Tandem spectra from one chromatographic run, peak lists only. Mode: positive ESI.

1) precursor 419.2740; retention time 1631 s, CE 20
strong (>30%): 306.818 43.054 102.053

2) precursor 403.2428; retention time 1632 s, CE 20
strong (>30%): 403.246 312.299
medium (5-30%): 57.001 137.046

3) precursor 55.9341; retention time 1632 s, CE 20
strong (>30%): 55.934
medium (5-30%): 46.418

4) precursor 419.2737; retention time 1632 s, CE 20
strong (>30%): 419.275 363.035
medium (5-30%): 217.015

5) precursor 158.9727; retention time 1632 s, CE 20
strong (>30%): 56.943 55.937 56.964
medium (5-30%): 71.953 79.934

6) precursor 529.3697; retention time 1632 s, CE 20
strong (>30%): 57.069 73.026 319.956 433.877 373.767 234.908
medium (5-30%): 290.147 444.862 512.045

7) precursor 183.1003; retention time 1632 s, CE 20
strong (>30%): 56.964 77.038
medium (5-30%): 56.068 103.090

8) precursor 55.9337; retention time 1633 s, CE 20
strong (>30%): 55.934
medium (5-30%): 56.323

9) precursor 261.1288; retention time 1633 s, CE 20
strong (>30%): 261.130 56.965 55.934 127.944 160.957 184.052
medium (5-30%): 114.948 219.188

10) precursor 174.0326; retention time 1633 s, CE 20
strong (>30%): 72.083
medium (5-30%): 155.283 156.724

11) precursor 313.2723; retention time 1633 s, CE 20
strong (>30%): 43.054 177.030 313.271
medium (5-30%): 238.995 239.073

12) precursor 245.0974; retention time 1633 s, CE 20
strong (>30%): 57.071
medium (5-30%): 57.364 40.008 103.617

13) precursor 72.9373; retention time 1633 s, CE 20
strong (>30%): 55.933
medium (5-30%): 54.050

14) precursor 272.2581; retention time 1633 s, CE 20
strong (>30%): 43.061 214.945 198.928 194.991 234.950
medium (5-30%): 134.942 188.878 205.102 261.148

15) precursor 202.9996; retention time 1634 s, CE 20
strong (>30%): 82.057 118.832 162.057 171.227 171.386

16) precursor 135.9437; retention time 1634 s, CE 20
strong (>30%): 41.613 86.552 106.115

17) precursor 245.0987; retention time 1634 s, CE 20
strong (>30%): 55.018 191.023 150.934
medium (5-30%): 144.922

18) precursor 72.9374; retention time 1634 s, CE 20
strong (>30%): 55.935 72.936
medium (5-30%): 56.407 69.056

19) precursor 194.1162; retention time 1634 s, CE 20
strong (>30%): 45.033 74.930
medium (5-30%): 159.129 41.518 49.799 115.764 179.772

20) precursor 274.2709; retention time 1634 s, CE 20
strong (>30%): 53.038 156.983 57.070 56.942 119.984
medium (5-30%): 158.971

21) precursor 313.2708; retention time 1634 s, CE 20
strong (>30%): 190.997 239.039
medium (5-30%): 41.120 71.228 167.578 212.808

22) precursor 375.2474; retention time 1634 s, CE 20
strong (>30%): 375.249
weak (<5%): 60.933 60.940

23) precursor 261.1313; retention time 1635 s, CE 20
strong (>30%): 73.028 220.972 135.943
medium (5-30%): 186.109

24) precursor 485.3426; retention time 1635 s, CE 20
strong (>30%): 271.148 71.085 103.950 248.209 209.119 313.205
medium (5-30%): 43.036 331.755

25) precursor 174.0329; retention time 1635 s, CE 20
strong (>30%): 72.984 57.072
medium (5-30%): 69.506

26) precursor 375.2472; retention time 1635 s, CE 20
strong (>30%): 375.247
medium (5-30%): 55.017 271.922 341.307 219.068
weak (<5%): 273.976 74.944 126.936

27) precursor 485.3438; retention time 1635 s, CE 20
strong (>30%): 348.940 45.033 89.060 335.260 229.865 247.206 271.163 359.200
medium (5-30%): 359.354 315.175 449.441

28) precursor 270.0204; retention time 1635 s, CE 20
strong (>30%): 148.988 55.934 71.088 80.943 152.902 192.974 111.079 159.981
medium (5-30%): 88.091 96.892

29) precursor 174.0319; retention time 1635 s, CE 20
strong (>30%): 51.451 94.677 144.932 171.363

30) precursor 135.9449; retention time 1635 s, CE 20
strong (>30%): 79.941 56.941
medium (5-30%): 46.530 54.323 59.015

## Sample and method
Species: Homo sapiens
Instrument: Bruker TIMS tof MS
Study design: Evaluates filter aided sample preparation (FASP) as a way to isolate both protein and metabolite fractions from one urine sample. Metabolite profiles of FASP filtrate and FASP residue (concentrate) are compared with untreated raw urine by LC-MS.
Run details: extract: FASP residue (concentrate); material: urine; chromatography: Reversed phase; Bruker Intensity Solo 1.8 C18-2 (2.1 × 100 mm 1.8 μm 90 Å)
Study: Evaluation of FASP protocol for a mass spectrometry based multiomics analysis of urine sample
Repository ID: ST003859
